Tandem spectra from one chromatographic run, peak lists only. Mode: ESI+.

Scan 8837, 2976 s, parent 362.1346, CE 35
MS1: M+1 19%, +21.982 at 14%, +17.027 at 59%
159.096 | 15
185.088 | 11
187.107 | 7
231.073 | 100
232.101 | 10
257.153 | 25
258.194 | 3
316.033 | 5
344.032 | 9

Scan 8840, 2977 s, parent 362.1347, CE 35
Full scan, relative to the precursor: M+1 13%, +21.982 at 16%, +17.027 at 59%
159.079 | 17
185.031 | 10
187.105 | 7
231.101 | 100
232.107 | 11
257.116 | 26
258.197 | 3
316.063 | 5
344.093 | 9

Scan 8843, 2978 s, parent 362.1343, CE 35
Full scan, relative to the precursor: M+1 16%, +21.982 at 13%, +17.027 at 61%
159.076 | 19
185.094 | 11
187.081 | 7
231.084 | 100
232.116 | 10
257.118 | 26
258.190 | 4
316.058 | 7
344.068 | 9

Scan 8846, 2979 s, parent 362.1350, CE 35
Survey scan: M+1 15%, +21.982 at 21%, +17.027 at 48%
159.073 | 19
185.123 | 10
187.095 | 9
188.086 | 3
231.133 | 100
232.109 | 13
257.094 | 27
258.080 | 4
316.044 | 6
344.073 | 10

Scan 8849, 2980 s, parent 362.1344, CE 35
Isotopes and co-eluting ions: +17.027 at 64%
159.119 | 19
185.107 | 11
187.074 | 8
231.142 | 100
232.131 | 10
257.087 | 27
316.161 | 6
344.077 | 11

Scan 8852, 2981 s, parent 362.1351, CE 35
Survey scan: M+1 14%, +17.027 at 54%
159.082 | 17
185.081 | 12
187.106 | 7
231.136 | 100
232.105 | 11
257.071 | 25
258.173 | 3
316.108 | 5
344.134 | 11

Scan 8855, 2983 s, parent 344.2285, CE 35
327.178 | 100
328.214 | 12

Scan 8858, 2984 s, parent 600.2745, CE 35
436.246 | 100
437.279 | 24
438.204 | 33
439.281 | 5
454.275 | 57
455.378 | 15
581.921 | 3

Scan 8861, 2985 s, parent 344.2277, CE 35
327.194 | 100
328.267 | 10

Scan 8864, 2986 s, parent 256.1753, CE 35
239.131 | 100

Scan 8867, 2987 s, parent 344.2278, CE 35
327.185 | 100
328.217 | 10

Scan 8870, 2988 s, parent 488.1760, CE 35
149.044 | 41
167.018 | 4
223.015 | 100
224.159 | 5
470.530 | 12

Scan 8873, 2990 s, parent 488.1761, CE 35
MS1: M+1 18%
149.042 | 42
166.989 | 5
222.948 | 100
224.015 | 6
434.985 | 5
470.496 | 11

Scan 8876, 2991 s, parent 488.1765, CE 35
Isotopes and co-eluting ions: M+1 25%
149.043 | 39
167.112 | 4
222.991 | 100
224.078 | 4
434.665 | 5
452.892 | 3
470.551 | 8

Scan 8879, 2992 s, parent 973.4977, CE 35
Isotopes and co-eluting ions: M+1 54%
407.322 | 4
435.305 | 9
441.238 | 4
453.284 | 51
455.472 | 3
471.217 | 56
488.710 | 7
611.232 | 11
629.119 | 50
634.998 | 17
646.313 | 5
646.934 | 49
664.713 | 14
665.364 | 5
792.809 | 6
797.047 | 3
811.014 | 13
827.010 | 100
940.324 | 6

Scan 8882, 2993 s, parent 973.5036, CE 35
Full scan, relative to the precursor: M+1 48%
305.027 | 4
413.183 | 3
435.098 | 14
441.263 | 7
452.787 | 4
453.399 | 50
471.142 | 67
488.578 | 4
489.213 | 4
593.450 | 4
611.259 | 17
629.172 | 48
635.048 | 17
646.210 | 8
647.033 | 59
664.945 | 16
792.175 | 4
792.909 | 5
808.717 | 4
810.985 | 10
826.966 | 100

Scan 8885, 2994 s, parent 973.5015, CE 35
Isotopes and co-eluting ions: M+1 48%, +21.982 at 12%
413.418 | 3
435.381 | 12
441.010 | 3
453.338 | 45
471.115 | 53
488.760 | 5
593.202 | 4
611.341 | 17
629.191 | 58
635.056 | 18
646.984 | 59
664.355 | 3
665.001 | 11
792.438 | 5
810.918 | 10
827.007 | 100

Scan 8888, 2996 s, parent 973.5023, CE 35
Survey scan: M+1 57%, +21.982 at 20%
435.274 | 10
441.503 | 4
453.298 | 50
471.174 | 64
488.862 | 4
611.258 | 18
629.256 | 54
635.166 | 14
646.250 | 9
646.901 | 52
664.250 | 3
664.902 | 10
793.096 | 4
810.886 | 7
827.126 | 100

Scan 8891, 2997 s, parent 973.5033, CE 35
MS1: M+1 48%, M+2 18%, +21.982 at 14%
305.324 | 4
407.272 | 6
413.297 | 5
425.268 | 3
435.297 | 13
441.166 | 8
453.220 | 62
471.103 | 75
488.543 | 5
489.151 | 3
611.344 | 16
629.175 | 71
634.911 | 20
646.845 | 64
664.916 | 14
792.925 | 9
796.896 | 5
810.581 | 4
811.195 | 7
826.418 | 4
827.095 | 100
954.276 | 3

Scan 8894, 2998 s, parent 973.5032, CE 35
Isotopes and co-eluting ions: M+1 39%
407.397 | 4
413.369 | 5
425.325 | 3
435.294 | 12
441.118 | 4
453.182 | 64
454.330 | 4
471.198 | 61
488.491 | 6
575.380 | 5
611.365 | 10
629.154 | 50
634.991 | 18
646.853 | 54
664.991 | 9
793.050 | 5
796.837 | 4
809.211 | 4
810.520 | 6
811.126 | 5
826.469 | 11
827.156 | 100

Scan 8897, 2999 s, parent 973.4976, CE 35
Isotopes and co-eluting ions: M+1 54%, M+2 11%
407.294 | 5
413.301 | 8
425.365 | 5
435.335 | 13
453.208 | 57
471.166 | 62
565.311 | 5
593.229 | 7
611.430 | 17
628.783 | 16
629.413 | 41
634.859 | 18
646.970 | 82
664.620 | 7
665.256 | 6
686.455 | 5
793.129 | 6
794.413 | 7
811.069 | 15
826.549 | 12
827.186 | 100
828.374 | 5

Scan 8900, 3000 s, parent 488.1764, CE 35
149.096 | 39
166.985 | 5
222.999 | 100
224.016 | 7
434.899 | 6
468.907 | 3
470.303 | 10

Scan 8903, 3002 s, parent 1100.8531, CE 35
762.657 | 56
968.009 | 89
1060.824 | 80
1063.465 | 100

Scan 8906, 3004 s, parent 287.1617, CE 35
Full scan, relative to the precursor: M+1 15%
121.059 | 10
153.076 | 15
164.883 | 15
174.952 | 15
185.226 | 22
186.178 | 11
199.071 | 18
212.855 | 100
220.836 | 10
231.070 | 11
241.059 | 55
242.160 | 17
243.088 | 12
244.834 | 41
245.977 | 50
246.933 | 16
252.109 | 18
258.991 | 11
263.747 | 13
266.897 | 11
267.721 | 16
269.057 | 85

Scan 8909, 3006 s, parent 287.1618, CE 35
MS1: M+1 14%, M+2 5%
109.078 | 18
125.113 | 21
174.889 | 29
182.977 | 13
185.214 | 18
186.139 | 17
212.951 | 70
239.758 | 13
240.814 | 26
241.732 | 12
245.112 | 54
245.933 | 100
246.940 | 36
251.850 | 19
255.958 | 13
257.036 | 23
268.326 | 17
269.120 | 93
270.151 | 36
274.027 | 33
274.869 | 11
285.245 | 18

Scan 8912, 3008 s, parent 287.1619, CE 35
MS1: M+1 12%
113.055 | 13
147.122 | 13
165.155 | 11
174.825 | 15
186.129 | 15
199.235 | 21
213.148 | 37
224.065 | 10
225.048 | 17
243.816 | 17
244.989 | 33
245.864 | 100
246.936 | 12
249.801 | 30
258.264 | 24
259.003 | 20
263.034 | 46
263.871 | 25
264.838 | 22
265.837 | 58
274.278 | 12
275.042 | 32

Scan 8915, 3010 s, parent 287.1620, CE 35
178.199 | 5
185.189 | 6
195.856 | 9
199.061 | 5
208.012 | 6
213.197 | 22
229.104 | 7
240.996 | 28
242.964 | 7
245.882 | 100
255.008 | 6
258.998 | 8
263.065 | 17
263.828 | 15
264.973 | 11
266.188 | 50
267.072 | 10
270.154 | 29
270.863 | 5
275.959 | 8
278.752 | 6
279.746 | 31

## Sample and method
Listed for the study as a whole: Lotus japonicus, blank sample
Instrument: LTQ-FT (Thermo Fisher Scientific)
This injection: tissue: flower; ecotype: MG-20; organism: Lotus japonicus
Data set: Lotus japonicus flower metabolite analysis
